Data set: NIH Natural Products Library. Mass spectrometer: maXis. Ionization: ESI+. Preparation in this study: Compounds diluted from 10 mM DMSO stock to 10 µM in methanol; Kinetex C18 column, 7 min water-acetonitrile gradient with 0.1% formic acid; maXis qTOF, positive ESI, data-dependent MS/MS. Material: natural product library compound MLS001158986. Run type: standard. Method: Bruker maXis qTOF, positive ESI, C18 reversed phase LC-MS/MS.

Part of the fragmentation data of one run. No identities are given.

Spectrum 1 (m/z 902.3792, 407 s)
ions = [
    (150.097,6),
    (176.105,7),
    (177.113,7),
    (195.120,7),
    (250.177,6),
    (276.124,6),
    (317.211,6),
    (333.359,9),
    (362.919,6),
    (372.729,6),
    (388.245,100),
    (389.248,28),
    (390.246,7),
    (391.783,6),
    (404.218,8),
    (450.264,6),
    (495.292,6),
    (537.392,12),
    (538.395,13),
    (539.398,6),
    (549.114,8),
    (652.915,6)
]

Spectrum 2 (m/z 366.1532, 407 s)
ions = [
    (120.083,47),
    (121.102,36),
    (131.084,31),
    (133.089,41),
    (134.087,49),
    (148.115,97),
    (149.097,51),
    (149.126,51),
    (151.028,71),
    (166.125,54),
    (167.116,38),
    (176.107,38),
    (185.053,58),
    (187.026,51),
    (194.115,100),
    (199.843,36),
    (212.133,53),
    (213.053,64),
    (217.149,59),
    (250.866,53),
    (306.885,35),
    (357.988,41)
]

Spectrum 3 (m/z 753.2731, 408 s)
ions = [
    (128.963,30),
    (136.919,28),
    (159.011,30),
    (184.896,41),
    (302.193,30),
    (302.217,27),
    (328.233,42),
    (355.140,28),
    (365.875,33),
    (385.176,63),
    (387.160,28),
    (388.229,100),
    (388.261,28),
    (389.230,35),
    (399.200,38),
    (405.163,34),
    (417.958,30),
    (537.385,40),
    (547.078,30),
    (602.381,33),
    (621.741,30),
    (635.433,37)
]

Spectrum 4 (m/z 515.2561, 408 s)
ions = [
    (105.000,52),
    (115.022,89),
    (143.015,100),
    (158.969,33),
    (161.053,39),
    (177.111,54),
    (178.982,44),
    (217.096,32),
    (224.877,40),
    (235.050,45),
    (235.093,63),
    (252.869,39),
    (253.059,33),
    (259.149,39),
    (277.839,41),
    (283.263,35),
    (328.248,40),
    (401.111,62),
    (413.292,39),
    (436.323,39),
    (453.412,38),
    (469.253,62)
]

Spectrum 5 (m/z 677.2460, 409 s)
ions = [
    (173.041,77),
    (220.127,79),
    (220.945,100),
    (252.882,79),
    (256.060,92),
    (261.148,90),
    (269.862,92),
    (303.880,69),
    (311.252,69),
    (328.244,71),
    (371.174,96),
    (387.175,77),
    (482.560,77),
    (506.731,73),
    (526.152,87),
    (536.197,77),
    (576.497,81),
    (587.415,83),
    (588.395,77),
    (615.419,90),
    (622.937,87),
    (675.411,81)
]

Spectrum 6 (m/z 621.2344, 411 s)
ions = [
    (133.087,54),
    (184.887,43),
    (239.144,46),
    (240.956,59),
    (296.032,41),
    (322.893,51),
    (331.939,62),
    (333.170,49),
    (339.206,55),
    (346.795,55),
    (348.851,48),
    (384.193,45),
    (385.181,48),
    (393.224,62),
    (502.194,43),
    (537.092,48),
    (537.364,43),
    (537.393,45),
    (542.873,46),
    (553.254,55),
    (617.440,44),
    (619.435,100)
]

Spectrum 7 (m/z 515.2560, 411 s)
ions = [
    (105.000,31),
    (115.018,43),
    (133.027,33),
    (143.013,100),
    (143.949,24),
    (184.888,30),
    (214.039,24),
    (221.991,34),
    (225.130,27),
    (333.141,26),
    (342.255,32),
    (371.163,24),
    (381.145,23),
    (410.146,21),
    (410.807,28),
    (429.197,20),
    (444.354,31),
    (457.225,24),
    (460.294,31),
    (477.332,24),
    (482.807,31),
    (513.429,24)
]

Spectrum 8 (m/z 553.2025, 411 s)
ions = [
    (115.965,25),
    (143.102,44),
    (182.896,28),
    (208.255,37),
    (223.143,31),
    (240.874,33),
    (254.165,50),
    (284.295,32),
    (313.179,30),
    (314.184,29),
    (329.240,42),
    (338.107,25),
    (340.820,43),
    (371.167,28),
    (385.186,33),
    (386.189,40),
    (387.175,27),
    (404.818,38),
    (436.934,29),
    (550.430,31),
    (550.612,100),
    (551.350,42)
]

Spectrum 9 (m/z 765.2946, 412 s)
ions = [
    (97.075,73),
    (108.973,86),
    (142.936,86),
    (216.923,65),
    (226.935,69),
    (288.928,82),
    (318.879,82),
    (373.655,100),
    (399.236,67),
    (408.853,71),
    (413.146,76),
    (439.142,86),
    (443.293,67),
    (454.794,98),
    (474.302,71),
    (513.113,86),
    (537.369,94),
    (539.367,69),
    (634.555,63),
    (667.428,63),
    (700.941,75),
    (762.891,69)
]

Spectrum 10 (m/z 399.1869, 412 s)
ions = [
    (165.117,84),
    (208.922,71),
    (223.125,100),
    (283.269,82),
    (291.050,84),
    (311.284,80),
    (315.904,29),
    (327.311,86),
    (337.364,71),
    (352.392,71),
    (357.137,92),
    (395.300,39)
]

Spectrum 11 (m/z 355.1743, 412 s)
ions = [
    (153.136,81),
    (154.125,83),
    (161.083,98),
    (168.968,81),
    (244.819,88),
    (300.041,100),
    (311.111,69),
    (324.243,88)
]

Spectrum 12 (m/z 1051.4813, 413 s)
ions = [
    (537.393,100),
    (538.400,56),
    (539.392,19),
    (540.393,7)
]

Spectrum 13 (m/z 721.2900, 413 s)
ions = [
    (155.068,77),
    (367.254,60),
    (371.178,70),
    (385.169,58),
    (389.092,58),
    (413.210,54),
    (422.388,56),
    (479.260,67),
    (483.890,54),
    (486.938,77),
    (537.398,63),
    (540.381,77),
    (589.505,74),
    (660.714,100),
    (664.412,93),
    (689.720,65),
    (712.628,82),
    (713.521,58),
    (718.431,58),
    (718.479,58),
    (719.421,61),
    (719.477,54)
]

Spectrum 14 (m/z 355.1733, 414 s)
ions = [
    (99.064,63),
    (109.097,70),
    (162.096,75),
    (268.980,47),
    (295.186,51),
    (310.711,9),
    (320.131,77),
    (324.329,26),
    (327.340,100)
]

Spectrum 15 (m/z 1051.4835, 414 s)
ions = [
    (537.393,100),
    (538.396,51),
    (539.394,11)
]

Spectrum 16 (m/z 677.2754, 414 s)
ions = [
    (200.962,100),
    (241.131,75),
    (257.971,72),
    (293.050,83),
    (303.059,85),
    (323.262,64),
    (339.224,62),
    (397.135,81),
    (398.266,89),
    (459.462,62),
    (460.849,87),
    (481.271,77),
    (481.796,62),
    (526.385,62),
    (537.397,70),
    (541.001,60),
    (555.372,72),
    (591.121,62),
    (642.915,77),
    (651.294,62),
    (670.372,70),
    (675.654,77)
]

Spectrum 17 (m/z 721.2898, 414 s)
ions = [
    (145.962,81),
    (184.893,79),
    (200.953,84),
    (265.972,64),
    (309.152,53),
    (346.784,62),
    (361.264,78),
    (377.165,55),
    (385.185,64),
    (389.081,78),
    (394.237,100),
    (421.064,64),
    (430.910,59),
    (434.271,86),
    (440.340,69),
    (448.686,62),
    (470.802,55),
    (605.384,67),
    (626.090,81),
    (688.440,55),
    (718.455,74),
    (719.460,55)
]

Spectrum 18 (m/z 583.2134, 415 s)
ions = [
    (129.985,62),
    (158.961,87),
    (158.980,36),
    (173.101,48),
    (199.135,48),
    (238.966,80),
    (268.996,52),
    (302.151,41),
    (312.257,61),
    (375.300,41),
    (389.250,72),
    (406.342,41),
    (425.211,61),
    (463.935,37),
    (499.366,37),
    (548.498,39),
    (563.368,81),
    (563.813,69),
    (574.864,100),
    (576.306,53),
    (581.278,55),
    (581.374,67)
]

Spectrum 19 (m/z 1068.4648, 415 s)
ions = [
    (107.963,21),
    (195.006,20),
    (263.208,20),
    (265.956,18),
    (310.915,19),
    (317.225,19),
    (319.149,28),
    (341.015,27),
    (371.182,23),
    (419.094,25),
    (421.808,23),
    (437.246,21),
    (457.876,19),
    (488.855,19),
    (502.828,20),
    (537.366,46),
    (537.396,41),
    (551.418,18),
    (553.361,100),
    (554.374,94),
    (555.359,19),
    (600.555,28)
]

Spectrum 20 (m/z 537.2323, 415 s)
ions = [
    (120.083,62),
    (129.056,62),
    (178.059,71),
    (184.888,81),
    (186.113,65),
    (202.120,54),
    (203.089,66),
    (204.089,60),
    (243.113,68),
    (257.990,72),
    (261.808,65),
    (369.191,57),
    (370.216,84),
    (385.165,62),
    (450.167,62),
    (466.945,62),
    (487.338,72),
    (498.979,60),
    (504.284,62),
    (508.974,63),
    (532.081,100),
    (535.338,56)
]

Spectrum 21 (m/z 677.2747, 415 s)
ions = [
    (130.064,84),
    (150.193,59),
    (321.065,100),
    (371.163,56),
    (381.223,60),
    (386.185,64),
    (390.217,59),
    (404.046,65),
    (439.275,86),
    (457.753,62),
    (468.120,59),
    (507.122,71),
    (529.618,71),
    (536.451,54),
    (539.388,62),
    (544.456,73),
    (556.522,56),
    (557.457,59),
    (613.954,57),
    (615.383,70),
    (640.470,54),
    (675.370,84)
]

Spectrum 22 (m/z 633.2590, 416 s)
ions = [
    (128.945,75),
    (202.123,73),
    (226.954,65),
    (247.975,80),
    (264.864,80),
    (291.328,80),
    (301.132,75),
    (342.933,86),
    (346.799,75),
    (357.868,59),
    (378.833,65),
    (471.420,84),
    (478.238,69),
    (514.187,61),
    (537.374,67),
    (543.379,61),
    (554.186,94),
    (559.733,92),
    (586.273,100),
    (600.394,67),
    (604.459,80),
    (631.427,69)
]

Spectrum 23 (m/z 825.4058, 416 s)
ions = [
    (158.964,34),
    (190.771,35),
    (205.088,37),
    (246.067,41),
    (270.982,31),
    (279.201,31),
    (309.765,30),
    (311.264,44),
    (338.825,40),
    (345.238,31),
    (391.279,35),
    (409.896,33),
    (424.379,42),
    (450.906,37),
    (454.824,49),
    (475.209,37),
    (497.176,34),
    (537.398,100),
    (538.402,52),
    (540.381,32),
    (552.926,31),
    (661.252,33)
]

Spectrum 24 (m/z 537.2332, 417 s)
ions = [
    (212.873,100),
    (220.150,65),
    (245.125,69),
    (254.111,65),
    (258.204,73),
    (282.349,62),
    (287.148,62),
    (287.823,78),
    (332.208,65),
    (343.966,73),
    (345.133,71),
    (351.164,64),
    (360.214,89),
    (371.224,87),
    (373.021,75),
    (385.165,73),
    (415.098,69),
    (438.300,69),
    (441.351,73),
    (490.410,65),
    (503.275,71),
    (535.306,69)
]

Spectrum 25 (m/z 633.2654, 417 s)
ions = [
    (139.077,75),
    (226.948,84),
    (303.898,61),
    (325.273,76),
    (335.904,65),
    (338.828,100),
    (371.965,86),
    (373.167,82),
    (385.185,88),
    (387.089,92),
    (397.901,86),
    (412.782,61),
    (421.886,65),
    (430.873,73),
    (482.876,73),
    (485.113,76),
    (501.004,73),
    (538.057,76),
    (588.434,69),
    (611.319,75),
    (631.374,92),
    (631.430,71)
]

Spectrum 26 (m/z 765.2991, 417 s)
ions = [
    (137.983,40),
    (158.966,52),
    (236.071,48),
    (245.022,59),
    (272.783,49),
    (327.217,56),
    (349.015,57),
    (368.285,40),
    (371.162,50),
    (399.117,54),
    (399.868,49),
    (411.154,52),
    (452.780,48),
    (457.153,55),
    (495.717,67),
    (537.403,84),
    (538.394,100),
    (539.415,68),
    (542.790,41),
    (546.120,73),
    (634.676,63),
    (679.478,40)
]

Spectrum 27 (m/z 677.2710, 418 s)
ions = [
    (122.098,100),
    (205.131,77),
    (210.924,84),
    (221.088,72),
    (269.869,61),
    (290.867,58),
    (385.183,88),
    (395.206,79),
    (414.762,77),
    (443.352,58),
    (450.775,60),
    (481.276,68),
    (487.338,77),
    (499.273,65),
    (504.297,77),
    (522.315,72),
    (532.372,65),
    (537.390,96),
    (592.409,58),
    (631.441,63),
    (638.311,63),
    (666.816,60)
]

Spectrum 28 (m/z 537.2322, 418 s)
ions = [
    (106.948,73),
    (162.078,87),
    (169.095,100),
    (177.070,87),
    (183.230,75),
    (189.081,71),
    (206.925,73),
    (208.129,71),
    (221.120,76),
    (224.939,76),
    (241.121,82),
    (244.094,75),
    (325.211,82),
    (333.141,96),
    (346.202,75),
    (348.060,87),
    (430.266,87),
    (444.035,76),
    (494.597,84),
    (510.929,75),
    (535.313,76),
    (535.410,75)
]

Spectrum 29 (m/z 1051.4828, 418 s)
ions = [
    (537.394,100),
    (538.395,37),
    (539.394,11)
]

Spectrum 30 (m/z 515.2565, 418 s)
ions = [
    (95.089,32),
    (103.011,19),
    (114.953,13),
    (115.020,35),
    (120.984,18),
    (143.014,100),
    (144.016,18),
    (161.025,28),
    (175.036,17),
    (184.893,22),
    (198.097,21),
    (230.118,21),
    (242.917,16),
    (254.892,16),
    (271.214,21),
    (273.813,14),
    (357.141,18),
    (424.727,11),
    (429.350,24),
    (457.306,13),
    (469.344,13),
    (504.588,11)
]
